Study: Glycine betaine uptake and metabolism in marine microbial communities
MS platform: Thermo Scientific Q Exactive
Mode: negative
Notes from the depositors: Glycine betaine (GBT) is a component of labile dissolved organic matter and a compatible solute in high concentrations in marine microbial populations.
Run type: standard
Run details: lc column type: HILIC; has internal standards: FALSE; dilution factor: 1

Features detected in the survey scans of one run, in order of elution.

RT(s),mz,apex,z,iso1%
816,107.0433,2.9e5,-,-
816,138.0188,1.2e5,-,-
817,61.0021,6.7e5,-,-
817,131.0354,5.5e5,-,-
817,105.0447,4.6e5,-,-
817,157.0512,4.4e5,-,-
817,133.0510,3.5e5,-,-
817,202.0732,1.9e5,-,-
817,109.9409,1.7e5,-,-
817,222.9148,1.7e5,-,-
817,96.0556,1.5e5,-,-
818,114.9351,2.5e5,-,-
819,180.9575,4.2e5,-,-
821,171.1384,1.6e5,-,-
822,100.9845,2.9e5,-,-
822,171.1019,8.9e4,-,-
823,118.0400,4.1e5,-,-
824,187.0617,1.1e5,-,-
824,94.9919,4.1e5,-,-
824,198.9557,2.0e5,-,-
824,108.0192,1.9e5,-,-
824,166.0536,1.5e5,-,-
824,111.0189,1.0e5,-,-
824,116.0244,9.9e4,-,-
825,114.9350,2.5e5,-,-
825,343.0463,2.1e5,-,-
825,199.1699,1.8e5,-,-
825,107.9330,1.5e5,-,-
825,248.9224,1.2e5,-,-
825,149.0083,1.2e5,-,-
826,203.9285,1.3e5,-,-
826,98.9657,1.3e5,-,-
827,222.9147,1.5e5,-,-
828,238.9486,3.2e5,-,-
828,80.0106,1.9e5,-,-
830,132.9834,6.5e5,-,-
830,140.9647,4.6e5,-,-
830,60.9570,2.8e5,-,-
831,87.0189,9.1e4,-,-
832,60.9739,1.9e5,-,-
833,68.0130,6.7e5,-,-
833,136.0507,5.2e5,-,-
833,122.0349,4.8e5,-,-
833,66.0086,4.8e5,-,-
833,120.0557,4.5e5,-,-
833,107.0240,4.1e5,-,-
833,123.0554,3.9e5,-,-
833,81.0446,3.7e5,-,-
833,110.0349,3.2e5,-,-
833,65.9972,2.7e5,-,-
833,189.0776,2.6e5,-,-
833,173.0825,2.1e5,-,-
833,138.0663,2.0e5,-,-
833,149.0461,2.0e5,-,-
833,125.0347,1.9e5,-,-
833,93.0083,1.8e5,-,-
833,121.0397,1.8e5,-,-
833,129.0911,1.7e5,-,-
833,161.0460,1.7e5,-,-
833,137.0347,1.4e5,-,-
833,143.0703,1.2e5,-,-
833,210.0783,1.1e5,-,-
833,135.0554,1.1e5,-,-
834,60.8695,5.9e5,-,-
834,60.9670,4.3e5,-,-
834,97.0396,1.4e5,-,-
835,61.0106,2.1e5,-,-
836,130.0401,5.2e5,-,-
836,176.9319,3.2e5,-,-
836,187.0619,2.4e5,-,-
836,146.0715,1.7e5,-,-
836,144.0560,1.5e5,-,-
838,158.9339,1.7e5,-,-
838,249.9701,1.6e5,-,-
838,114.0186,1.8e5,-,-
839,194.9303,2.2e5,-,-
839,227.9976,1.9e5,-,-
839,238.8788,1.8e5,-,-
840,99.0189,1.5e5,-,-
840,111.0189,1.4e5,-,-
845,284.2680,1.5e5,-,-
846,157.0859,1.7e5,-,-
846,336.8600,1.7e5,-,-
847,61.0269,4.4e5,-,-
848,434.8137,3.3e5,-,-
848,61.0359,3.0e5,-,-
848,138.9365,2.5e5,-,-
849,232.8742,5.4e5,-,-
849,198.9186,3.5e5,-,-
849,100.9589,3.2e5,-,-
849,60.9474,2.9e5,-,-
849,116.9334,2.3e5,-,-
849,81.9520,2.2e5,-,-
849,198.9270,2.1e5,-,-
849,174.9368,2.0e5,-,-
850,292.8953,5.5e5,-,-
850,227.9941,4.0e5,-,-
851,218.8936,4.5e5,-,-
851,314.8764,4.5e5,-,-
853,117.0182,2.8e5,-,-
